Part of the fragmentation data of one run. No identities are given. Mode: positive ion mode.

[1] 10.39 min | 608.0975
peak_mz	Relative intensity
174.073	100
203.092	51
204.095	43
232.116	67
233.115	43
261.130	44
351.223	47
438.294	47
447.298	69
496.336	45

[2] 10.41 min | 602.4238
peak_mz	Relative intensity
186.126	36
380.249	71
389.255	66
409.271	100
409.772	38
438.292	55
447.295	77
467.815	36
496.334	42
505.338	48

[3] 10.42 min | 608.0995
peak_mz	Relative intensity
117.092	45
155.080	49
174.074	100
203.094	63
232.116	85
261.134	44
389.258	79
447.295	76
505.345	48
563.371	40

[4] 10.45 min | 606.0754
peak_mz	Relative intensity
117.090	62
174.073	82
232.115	53
389.251	86
409.271	66
438.294	87
438.795	64
447.295	100
467.309	54
505.341	65

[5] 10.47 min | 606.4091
peak_mz	Relative intensity
117.092	85
155.080	72
175.075	75
203.095	86
232.116	98
261.142	73
389.257	81
447.296	100
467.314	78
467.818	68

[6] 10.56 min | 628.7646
peak_mz	Relative intensity
117.090	3
203.095	2
286.889	2
351.223	2
380.245	2
447.292	3
467.316	2
505.329	2
563.373	2
628.764	100

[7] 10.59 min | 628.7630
peak_mz	Relative intensity
174.075	1
175.133	1
249.065	2
409.271	2
438.288	2
447.297	3
467.816	2
505.337	2
621.419	3
628.763	100

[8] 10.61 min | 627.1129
peak_mz	Relative intensity
117.090	9
174.075	17
232.114	12
389.254	12
438.792	12
563.382	15
621.423	15
624.035	100
624.386	11
625.041	18

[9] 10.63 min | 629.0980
peak_mz	Relative intensity
313.199	1
389.258	2
409.271	2
438.291	2
447.299	2
467.315	2
505.337	2
563.384	2
621.423	2
629.097	100

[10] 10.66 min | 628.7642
peak_mz	Relative intensity
174.072	1
389.254	3
438.293	2
447.295	3
467.317	2
496.332	2
505.338	2
563.381	2
621.422	2
628.763	100

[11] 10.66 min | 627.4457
peak_mz	Relative intensity
117.091	25
174.073	28
380.248	27
389.255	34
447.297	44
496.335	24
505.345	34
563.379	26
621.424	41
624.037	100

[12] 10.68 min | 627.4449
peak_mz	Relative intensity
203.094	30
232.114	41
380.249	35
389.257	40
438.295	45
447.297	61
467.310	29
505.338	39
621.420	70
624.038	100

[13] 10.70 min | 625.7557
peak_mz	Relative intensity
409.772	4
447.297	5
477.993	5
540.011	15
541.010	7
558.020	4
622.032	87
623.035	100
623.373	5
624.039	18

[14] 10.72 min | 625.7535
peak_mz	Relative intensity
393.973	5
455.991	5
477.994	5
540.010	15
541.011	10
558.020	6
622.033	95
623.035	100
623.381	5
624.037	19

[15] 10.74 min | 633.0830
peak_mz	Relative intensity
99.081	6
286.888	8
288.886	7
505.336	7
621.418	8
629.100	18
629.431	78
629.766	100
630.096	51
630.431	11

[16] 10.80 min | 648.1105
peak_mz	Relative intensity
233.116	3
337.108	32
338.111	6
389.254	4
409.265	3
447.290	3
467.308	5
505.337	3
621.424	3
648.110	100

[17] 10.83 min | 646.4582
peak_mz	Relative intensity
117.093	33
337.109	100
389.258	33
409.269	37
438.288	42
447.297	52
467.312	56
505.341	37
563.382	34
621.417	50

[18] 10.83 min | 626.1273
peak_mz	Relative intensity
117.090	4
175.133	4
478.995	4
540.010	2
541.014	9
559.021	3
622.030	11
623.035	100
623.384	3
624.037	21

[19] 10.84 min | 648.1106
peak_mz	Relative intensity
337.107	13
389.252	3
409.272	3
438.294	3
447.298	4
467.313	3
505.337	3
563.381	3
621.420	3
648.110	100

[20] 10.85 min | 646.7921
peak_mz	Relative intensity
175.134	27
337.108	100
380.248	35
409.275	33
438.291	41
447.299	47
467.312	32
505.338	36
563.377	33
621.417	34

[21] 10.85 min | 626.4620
peak_mz	Relative intensity
108.085	3
115.075	3
117.091	7
175.135	5
541.015	6
542.010	3
622.040	3
623.036	100
623.376	6
624.036	22

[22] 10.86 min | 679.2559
peak_mz	Relative intensity
270.876	4
288.879	4
337.107	45
338.110	9
365.138	100
366.141	26
367.145	3
677.413	10

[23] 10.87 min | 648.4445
peak_mz	Relative intensity
337.108	9
389.252	2
409.269	2
438.292	2
447.295	4
467.311	2
505.340	4
563.380	3
621.423	3
648.443	100

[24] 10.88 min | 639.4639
peak_mz	Relative intensity
117.090	67
380.250	68
389.255	92
409.269	100
438.292	87
447.297	99
467.311	86
467.815	50
496.334	63
505.337	78

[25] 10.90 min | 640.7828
peak_mz	Relative intensity
380.247	64
389.255	69
409.270	75
409.772	41
438.292	100
447.296	82
467.311	67
496.332	54
505.336	52
525.353	44

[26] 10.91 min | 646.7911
peak_mz	Relative intensity
337.107	100
380.250	56
389.254	68
409.270	95
447.297	62
467.312	66
496.333	60
505.338	81
563.378	67
621.422	73

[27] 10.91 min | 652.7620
peak_mz	Relative intensity
261.138	9
307.107	6
337.106	95
338.109	23
563.371	6
648.781	24
649.115	100
649.447	78
649.782	32
650.116	9

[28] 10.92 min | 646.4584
peak_mz	Relative intensity
174.073	57
337.108	100
380.249	67
389.254	79
438.290	65
447.297	96
467.312	71
505.335	74
563.381	72
621.419	72

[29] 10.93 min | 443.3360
peak_mz	Relative intensity
135.972	8
399.232	6
443.337	100

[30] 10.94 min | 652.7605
peak_mz	Relative intensity
174.074	6
249.065	6
337.108	100
338.113	15
563.379	6
648.781	18
649.112	81
649.446	72
649.778	28
650.115	7

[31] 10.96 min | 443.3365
peak_mz	Relative intensity
442.327	5
443.338	100

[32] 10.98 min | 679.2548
peak_mz	Relative intensity
288.886	5
290.878	5
337.108	51
338.113	12
365.139	100
366.141	31
677.420	11

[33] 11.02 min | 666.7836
peak_mz	Relative intensity
203.089	10
380.250	16
409.268	17
447.297	13
496.345	9
505.342	13
564.381	8
621.414	8
663.473	12
666.787	100

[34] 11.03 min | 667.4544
peak_mz	Relative intensity
115.075	2
380.248	4
409.269	3
438.288	4
438.793	3
467.315	2
496.331	2
505.340	4
506.352	2
667.456	100

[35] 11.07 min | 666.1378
peak_mz	Relative intensity
389.253	82
409.268	90
438.289	80
438.800	64
447.300	73
467.315	67
505.338	100
525.357	74
563.382	66
621.422	83

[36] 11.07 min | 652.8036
peak_mz	Relative intensity
108.086	11
117.091	10
157.126	7
233.175	9
337.108	100
338.111	15
447.294	8
563.377	7
649.116	14
649.450	19

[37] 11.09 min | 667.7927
peak_mz	Relative intensity
380.247	3
389.255	3
409.271	3
438.287	4
447.297	3
467.309	3
496.334	2
505.339	2
621.424	3
667.791	100

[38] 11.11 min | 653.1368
peak_mz	Relative intensity
108.085	15
115.075	7
117.091	14
137.108	9
175.136	12
233.176	10
337.108	100
338.113	15
447.298	13
563.379	8

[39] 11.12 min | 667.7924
peak_mz	Relative intensity
380.251	2
389.254	3
409.268	3
438.289	4
438.792	2
447.296	3
467.312	3
505.337	2
621.421	2
667.791	100

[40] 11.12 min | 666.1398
peak_mz	Relative intensity
117.091	57
389.252	68
409.269	100
438.289	73
447.295	78
467.309	70
496.334	61
505.340	78
563.378	65
621.422	64

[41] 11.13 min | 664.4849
peak_mz	Relative intensity
380.247	61
389.253	100
409.272	68
438.287	90
447.295	99
467.314	75
467.815	60
496.332	64
505.337	76
621.417	59

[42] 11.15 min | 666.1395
peak_mz	Relative intensity
186.126	63
389.257	79
409.272	73
438.292	61
447.295	82
467.314	62
496.334	70
505.340	100
563.381	85
621.423	66

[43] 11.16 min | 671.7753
peak_mz	Relative intensity
286.888	3
667.792	14
668.126	100
668.460	80
668.795	41
669.124	11
669.464	4

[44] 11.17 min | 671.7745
peak_mz	Relative intensity
249.064	2
505.339	2
563.380	2
621.424	2
667.790	13
668.125	100
668.460	78
668.796	46
669.129	11
669.464	3

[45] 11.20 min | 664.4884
peak_mz	Relative intensity
389.253	96
409.271	68
438.291	88
447.296	100
467.309	78
496.834	69
505.338	94
525.354	64
563.381	61
621.419	70

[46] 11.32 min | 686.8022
peak_mz	Relative intensity
117.090	3
380.248	4
409.267	3
438.292	5
447.297	4
467.311	4
496.340	4
505.341	5
679.467	3
686.803	100

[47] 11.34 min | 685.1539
peak_mz	Relative intensity
117.093	57
380.246	77
389.252	50
409.271	77
438.291	100
467.314	53
505.337	68
525.352	56
563.380	59
679.466	76

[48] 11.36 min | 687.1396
peak_mz	Relative intensity
380.251	3
389.255	3
409.270	4
438.286	4
447.292	5
467.310	4
505.342	4
563.378	3
679.463	3
687.138	100

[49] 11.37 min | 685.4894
peak_mz	Relative intensity
389.252	61
409.270	66
438.290	100
447.295	98
467.311	75
496.332	93
505.336	74
563.383	57
621.418	68
679.464	60

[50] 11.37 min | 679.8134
peak_mz	Relative intensity
337.109	47
338.109	17
365.139	100
366.143	27
380.248	17
438.287	27
447.295	21
467.310	20
467.813	18
496.333	19

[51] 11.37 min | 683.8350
peak_mz	Relative intensity
365.140	57
380.250	81
389.253	66
409.269	78
438.291	100
447.294	75
467.311	85
505.334	61
563.377	71
679.465	87

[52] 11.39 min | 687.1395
peak_mz	Relative intensity
380.249	3
409.270	5
438.293	4
447.297	3
467.311	4
496.332	3
505.337	4
621.420	4
679.461	4
687.138	100

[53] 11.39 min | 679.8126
peak_mz	Relative intensity
337.106	54
365.138	100
380.250	24
389.256	25
409.269	32
438.289	32
447.296	27
467.313	30
467.817	23
505.338	25

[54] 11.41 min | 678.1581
peak_mz	Relative intensity
337.108	66
365.139	100
366.142	21
409.270	40
438.291	27
438.791	19
447.297	23
467.313	28
467.815	18
496.331	22

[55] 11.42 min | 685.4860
peak_mz	Relative intensity
389.253	86
409.270	100
438.293	66
447.294	81
467.315	69
496.332	61
505.335	71
525.353	71
563.377	67
679.458	64

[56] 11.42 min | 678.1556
peak_mz	Relative intensity
337.106	54
365.138	100
366.142	25
380.250	29
409.272	40
438.291	44
438.791	26
447.296	38
467.312	38
496.334	34

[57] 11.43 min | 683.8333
peak_mz	Relative intensity
389.251	78
409.270	85
438.292	83
447.296	100
467.308	96
467.813	75
496.333	71
505.336	83
621.422	70
679.462	70

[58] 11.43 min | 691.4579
peak_mz	Relative intensity
505.340	6
621.417	4
679.465	6
687.144	5
687.474	26
687.808	100
688.144	72
688.479	38
688.802	7
691.467	4

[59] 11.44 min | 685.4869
peak_mz	Relative intensity
389.254	55
409.268	75
438.292	100
447.294	73
467.311	71
496.332	68
505.336	62
563.380	54
621.422	56
679.461	56

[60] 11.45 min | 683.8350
peak_mz	Relative intensity
380.247	71
389.254	65
409.268	98
438.290	100
447.294	69
467.313	82
496.331	72
505.336	77
621.420	66
679.459	77

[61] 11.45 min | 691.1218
peak_mz	Relative intensity
621.423	2
679.461	3
686.809	3
687.139	15
687.473	100
687.807	79
688.142	43
688.472	14
688.817	3

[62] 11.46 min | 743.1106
peak_mz	Relative intensity
664.045	3
686.805	87
687.142	100
687.474	61
687.804	24
688.135	8
688.469	4

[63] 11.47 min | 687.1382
peak_mz	Relative intensity
380.245	3
389.255	3
438.291	4
447.296	3
467.310	3
496.331	2
505.337	3
621.420	3
679.464	3
687.138	100

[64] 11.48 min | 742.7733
peak_mz	Relative intensity
686.468	4
686.806	84
687.138	100
687.472	60
687.807	26
688.144	16
688.479	4

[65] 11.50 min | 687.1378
peak_mz	Relative intensity
380.249	3
389.253	3
409.268	3
438.289	3
447.295	3
467.313	4
496.331	3
505.336	3
621.423	3
687.139	100

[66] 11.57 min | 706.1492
peak_mz	Relative intensity
175.072	4
365.139	96
366.147	16
409.268	7
438.292	5
447.289	7
467.317	7
505.344	4
679.451	4
706.149	100

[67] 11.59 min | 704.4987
peak_mz	Relative intensity
365.139	100
366.140	23
409.267	13
447.297	9
467.314	15
554.371	11
563.381	7
621.408	9
686.810	10
687.144	8

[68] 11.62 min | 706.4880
peak_mz	Relative intensity
365.139	42
366.141	6
389.256	4
409.270	5
438.292	5
447.292	6
467.312	5
496.329	5
621.422	4
706.485	100

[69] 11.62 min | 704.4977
peak_mz	Relative intensity
117.092	14
186.125	11
365.139	100
366.141	14
389.258	13
409.273	15
438.291	14
447.297	15
467.307	13
496.334	15

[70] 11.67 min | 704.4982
peak_mz	Relative intensity
365.138	100
409.267	34
438.289	31
447.298	30
467.312	41
496.334	23
525.351	27
563.386	26
621.417	24
679.461	28

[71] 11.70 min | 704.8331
peak_mz	Relative intensity
365.137	100
389.252	36
409.272	37
438.291	50
467.308	42
467.815	28
496.333	34
505.337	40
563.375	34
679.462	41

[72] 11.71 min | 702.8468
peak_mz	Relative intensity
365.139	63
380.247	63
389.255	62
409.272	72
438.289	100
447.294	75
467.308	76
467.811	63
496.330	72
679.466	75

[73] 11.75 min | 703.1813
peak_mz	Relative intensity
365.136	66
409.269	69
438.289	100
447.295	74
467.310	89
467.812	63
496.333	61
505.340	63
525.354	57
679.464	68

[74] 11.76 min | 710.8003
peak_mz	Relative intensity
365.136	24
366.141	12
679.465	3
706.484	6
706.816	22
707.154	100
707.487	57
707.824	26
708.163	5
710.804	3

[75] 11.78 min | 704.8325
peak_mz	Relative intensity
365.138	94
380.248	66
409.273	95
438.290	100
447.299	79
467.312	88
496.335	77
505.336	69
525.353	79
621.420	70

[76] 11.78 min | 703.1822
peak_mz	Relative intensity
365.136	65
380.248	83
409.269	89
438.289	95
447.293	69
467.310	100
496.333	76
563.380	71
621.419	62
679.463	66

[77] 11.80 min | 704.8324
peak_mz	Relative intensity
365.138	82
380.249	52
409.271	74
438.290	100
447.294	85
467.312	99
496.333	50
505.336	58
621.423	44
679.463	50

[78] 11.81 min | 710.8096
peak_mz	Relative intensity
365.138	12
366.140	7
679.460	3
706.819	21
707.153	100
707.488	51
707.822	28
708.157	4
708.490	4
710.817	3

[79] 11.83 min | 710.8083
peak_mz	Relative intensity
365.139	12
366.143	4
706.484	4
706.818	20
707.154	100
707.487	57
707.822	19
708.158	7
708.487	3

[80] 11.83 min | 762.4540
peak_mz	Relative intensity
706.150	66
706.485	100
706.820	69
707.153	29
707.224	3
707.491	8
707.813	3

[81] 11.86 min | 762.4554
peak_mz	Relative intensity
706.151	85
706.305	2
706.485	100
706.567	2
706.820	69
707.152	28
707.489	11

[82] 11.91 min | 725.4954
peak_mz	Relative intensity
387.239	7
389.252	5
409.260	9
438.295	9
554.380	8
679.471	7
706.143	5
706.506	7
707.151	6
725.497	100

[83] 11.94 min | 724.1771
peak_mz	Relative intensity
389.258	67
409.273	67
438.281	70
447.291	49
467.312	100
561.357	46
563.377	57
583.411	45
621.418	64
706.484	77

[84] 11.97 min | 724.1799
peak_mz	Relative intensity
117.092	59
175.134	57
351.225	73
380.248	74
409.267	100
438.785	63
505.332	65
525.356	67
554.382	55
706.486	61

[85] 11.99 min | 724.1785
peak_mz	Relative intensity
186.126	42
380.248	100
389.254	55
438.293	51
438.791	58
447.294	87
467.313	57
496.329	87
505.340	45
525.353	53

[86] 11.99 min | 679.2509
peak_mz	Relative intensity
337.106	48
338.112	9
365.137	100
366.144	25
677.410	10
677.481	3

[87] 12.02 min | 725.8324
peak_mz	Relative intensity
380.250	5
409.271	3
438.290	4
467.307	4
496.339	4
505.341	3
525.350	2
621.420	3
679.454	2
725.832	100

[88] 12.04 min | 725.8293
peak_mz	Relative intensity
389.247	2
409.264	2
438.291	3
438.792	3
447.294	3
467.309	3
496.326	3
525.352	2
679.467	2
725.830	100

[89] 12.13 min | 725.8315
peak_mz	Relative intensity
380.247	3
409.269	1
438.290	2
447.292	2
496.333	1
505.337	1
525.350	2
583.398	1
621.414	2
725.830	100

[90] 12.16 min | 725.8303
peak_mz	Relative intensity
226.951	1
331.216	1
389.246	1
409.775	1
438.291	2
447.294	2
467.312	2
467.818	1
525.349	1
725.830	100

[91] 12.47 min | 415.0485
peak_mz	Relative intensity
105.033	32
149.059	100
150.062	9
150.984	14
195.011	9
212.984	13
230.993	6
239.001	20
265.014	6
283.028	27

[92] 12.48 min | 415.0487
peak_mz	Relative intensity
105.033	37
149.060	100
150.064	13
150.985	11
194.974	5
195.012	9
212.984	12
239.000	21
265.019	5
283.027	27

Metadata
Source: Homo sapiens
Mass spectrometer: maXis
Preparation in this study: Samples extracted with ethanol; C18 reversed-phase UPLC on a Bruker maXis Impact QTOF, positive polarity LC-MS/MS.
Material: skin swab
Clinical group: healthy late preterm infant
Method: C18 RP-UPLC maXis Impact positive mode
